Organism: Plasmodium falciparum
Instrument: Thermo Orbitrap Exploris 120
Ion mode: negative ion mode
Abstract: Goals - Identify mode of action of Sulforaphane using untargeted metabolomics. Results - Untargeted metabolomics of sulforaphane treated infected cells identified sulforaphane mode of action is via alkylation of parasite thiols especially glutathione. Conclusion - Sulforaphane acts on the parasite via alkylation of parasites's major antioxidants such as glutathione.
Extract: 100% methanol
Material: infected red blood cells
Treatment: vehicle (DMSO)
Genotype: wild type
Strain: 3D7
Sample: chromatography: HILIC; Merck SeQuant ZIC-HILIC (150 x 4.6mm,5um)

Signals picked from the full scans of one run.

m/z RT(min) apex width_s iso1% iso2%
164.964 12.78 8.9e4 38 - -
864.744 12.78 7.7e4 10 - -
633.127 12.79 4.7e5 13 28 -
310.935 12.79 4.0e5 31 - -
655.109 12.79 3.3e5 14 23 -
677.091 12.79 2.4e5 12 - -
878.209 12.79 1.9e5 44 70 -
699.073 12.79 1.3e5 13 - -
666.925 12.79 1.1e5 8 - -
402.015 12.79 9.9e4 13 - -
316.060 12.81 4.3e5 12 - -
327.051 12.81 3.3e5 12 38 -
613.298 12.81 3.0e5 58 - -
749.761 12.81 2.4e5 49 - -
864.718 12.81 2.2e5 25 - -
306.066 12.81 1.9e5 11 - -
643.797 12.81 1.8e5 40 - -
580.312 12.81 1.6e5 41 - -
648.118 12.81 1.5e5 36 - -
790.072 12.81 1.5e5 21 - -
362.891 12.81 1.5e5 34 - -
1037.656 12.81 1.4e5 40 - -
852.719 12.81 1.4e5 35 - -
413.006 12.81 1.4e5 14 - -
961.690 12.81 1.1e5 45 - -
400.885 12.81 1.0e5 16 - -
125.900 12.81 8.7e4 12 - -
518.970 12.81 8.7e4 14 - -
816.083 12.81 8.6e4 13 - -
389.877 12.81 8.2e4 10 - -
180.926 12.81 7.9e4 46 - -
348.024 12.81 6.4e4 6 - -
860.047 12.82 5.3e5 49 - -
666.280 12.82 3.7e5 47 - -
560.316 12.82 2.5e5 32 - -
696.778 12.82 2.3e5 18 - -
772.745 12.82 2.1e5 19 - -
792.241 12.82 1.9e5 57 - -
326.043 12.82 1.8e5 12 - -
823.410 12.82 1.8e5 9 - -
350.040 12.82 1.8e5 14 - -
909.034 12.82 1.2e5 52 82 -
242.948 12.82 1.2e5 29 - -
560.961 12.82 9.0e4 8 - -
1004.669 12.82 8.7e4 46 - -
423.997 12.82 8.0e4 11 - -
867.219 12.82 6.8e4 7 - -
171.066 12.82 6.5e4 7 - -
96.988 12.84 5.8e5 36 - -
348.387 12.84 5.6e5 28 43 -
802.738 12.84 5.6e5 53 - -
272.922 12.84 4.1e5 32 - -
970.681 12.84 2.3e5 34 - -
590.815 12.84 2.1e5 23 - -
482.871 12.84 1.9e5 31 - -
780.762 12.84 1.5e5 12 - -
91.637 12.84 1.4e5 51 - -
845.392 12.84 1.3e5 38 - -
514.334 12.84 1.3e5 25 - -
454.997 12.84 1.2e5 12 - -
270.929 12.84 1.2e5 25 - -
107.934 12.84 1.2e5 8 - -
940.690 12.84 1.1e5 15 - -
932.694 12.84 1.0e5 29 - -
188.934 12.84 8.8e4 25 - -
720.766 12.84 6.9e4 9 - -
453.850 12.85 5.3e5 36 - -
368.383 12.85 4.7e5 30 59 -
145.983 12.85 4.7e5 36 - -
1001.332 12.85 3.5e5 37 - -
825.227 12.85 2.6e5 15 147 -
855.726 12.85 2.0e5 48 - -
966.345 12.85 1.7e5 26 - -
1010.162 12.85 1.6e5 40 - -
803.403 12.85 1.5e5 20 - -
296.919 12.85 1.3e5 33 - -
378.886 12.85 1.3e5 19 - -
465.988 12.85 1.2e5 13 - -
1014.998 12.85 1.2e5 41 - -
970.709 12.85 1.1e5 13 - -
71.013 12.85 1.0e5 15 - -
328.059 12.85 9.0e4 8 - -
872.069 12.85 8.5e4 7 - -
168.973 12.85 8.4e4 40 - -
994.172 12.85 8.2e4 16 - -
93.001 12.85 6.4e4 10 - -
1036.654 12.87 7.6e5 51 - -
202.953 12.87 6.8e5 33 - -
983.672 12.87 5.9e5 53 - -
1014.670 12.87 5.1e5 53 - -
654.788 12.87 4.9e5 56 16 -
270.942 12.87 4.5e5 37 - -
343.896 12.87 3.0e5 33 - -
295.405 12.87 1.8e5 19 - -
704.106 12.87 1.6e5 18 - -
944.355 12.87 1.6e5 26 - -
560.817 12.87 1.6e5 35 - -
880.714 12.87 1.4e5 23 - -
782.077 12.87 1.4e5 15 - -
99.006 12.87 1.4e5 35 - -
653.796 12.87 1.3e5 47 - -
1002.000 12.87 1.3e5 10 - -
904.199 12.87 1.2e5 22 - -
334.909 12.87 1.2e5 17 - -
768.082 12.87 1.1e5 18 - -
674.797 12.87 9.9e4 35 - -
402.883 12.87 9.7e4 38 - -
939.707 12.87 8.6e4 34 - -
928.687 12.87 8.5e4 12 - -
208.954 12.87 8.0e4 27 - -
689.451 12.87 7.4e4 8 - -
314.900 12.88 6.2e5 30 - -
401.369 12.88 5.4e5 31 - -
484.850 12.88 4.3e5 31 - -
230.936 12.88 4.3e5 31 - -
246.942 12.88 3.2e5 30 - -
760.752 12.88 2.8e5 49 - -
696.771 12.88 2.1e5 24 - -
825.060 12.88 2.1e5 47 - -
845.222 12.88 1.9e5 47 - -
228.939 12.88 1.9e5 36 - -
919.698 12.88 1.7e5 41 - -
898.205 12.88 1.7e5 23 72 -
683.774 12.88 1.7e5 45 - -
256.927 12.88 1.6e5 34 - -
190.955 12.88 1.5e5 36 - -
124.002 12.88 1.5e5 38 - -
914.198 12.88 1.2e5 19 - -
711.433 12.88 1.1e5 52 - -
356.904 12.88 9.1e4 15 - -
998.662 12.88 8.5e4 15 - -
692.782 12.88 8.4e4 21 - -
811.762 12.88 8.3e4 9 - -
732.091 12.90 5.1e5 48 - -
526.828 12.90 4.2e5 42 - -
295.907 12.90 3.2e5 34 - -
719.764 12.90 2.8e5 53 - -
739.258 12.90 2.5e5 53 - -
789.738 12.90 2.4e5 42 - -
931.191 12.90 2.4e5 14 106 -
967.180 12.90 2.1e5 15 - -
686.777 12.90 1.9e5 24 - -
614.801 12.90 1.6e5 29 - -
931.024 12.90 1.5e5 36 - -
400.854 12.90 1.4e5 15 - -
154.994 12.90 1.0e5 40 - -
836.749 12.90 7.9e4 16 - -
102.990 12.90 7.9e4 39 - -
338.067 12.90 7.8e4 9 - -
103.411 12.90 7.8e4 47 - -
84.991 12.90 7.6e4 49 - -
718.269 12.90 7.3e4 10 - -
652.789 12.91 7.5e5 45 - -
277.925 12.91 6.3e5 30 - -
187.955 12.91 6.1e5 35 - -
399.884 12.91 6.0e5 26 19 -
204.971 12.91 5.9e5 36 - -
895.368 12.91 5.4e5 51 - -
182.989 12.91 4.4e5 38 - -
116.929 12.91 4.2e5 9 - -
376.906 12.91 3.6e5 31 - -
480.853 12.91 3.1e5 33 - -
237.932 12.91 2.9e5 29 - -
416.899 12.91 2.8e5 31 - -
465.856 12.91 2.7e5 26 - -
707.770 12.91 2.7e5 53 - -
746.755 12.91 2.1e5 26 - -
838.391 12.91 2.0e5 24 - -
147.963 12.91 1.8e5 45 - -
923.362 12.91 1.5e5 25 - -
449.861 12.91 1.4e5 22 - -
207.953 12.91 1.3e5 32 - -
489.853 12.91 1.2e5 23 - -
314.918 12.91 1.2e5 25 - -
1036.988 12.91 1.1e5 32 - -
181.009 12.91 1.0e5 39 - -
548.829 12.91 9.8e4 32 - -
1004.170 12.91 9.6e4 27 - -
588.835 12.91 9.1e4 29 - -
844.720 12.93 6.7e5 55 25 -
683.439 12.93 5.8e5 48 - -
402.872 12.93 3.3e5 33 - -
803.069 12.93 2.1e5 29 - -
754.417 12.93 2.0e5 50 - -
957.180 12.93 1.8e5 5 - -
944.689 12.93 1.5e5 27 - -
929.373 12.93 1.3e5 13 - -
826.730 12.93 1.3e5 45 - -
724.773 12.93 1.3e5 32 - -
719.429 12.93 1.3e5 29 - -
886.725 12.93 1.3e5 29 - -
888.041 12.93 1.2e5 45 - -
175.036 12.93 1.2e5 12 - -
522.864 12.93 1.1e5 35 - -
655.290 12.93 1.1e5 42 - -
858.732 12.93 1.1e5 42 - -
732.761 12.93 9.9e4 18 - -
280.236 12.93 8.6e4 180 - -
163.963 12.93 8.3e4 36 - -
188.945 12.93 6.5e4 6 - -
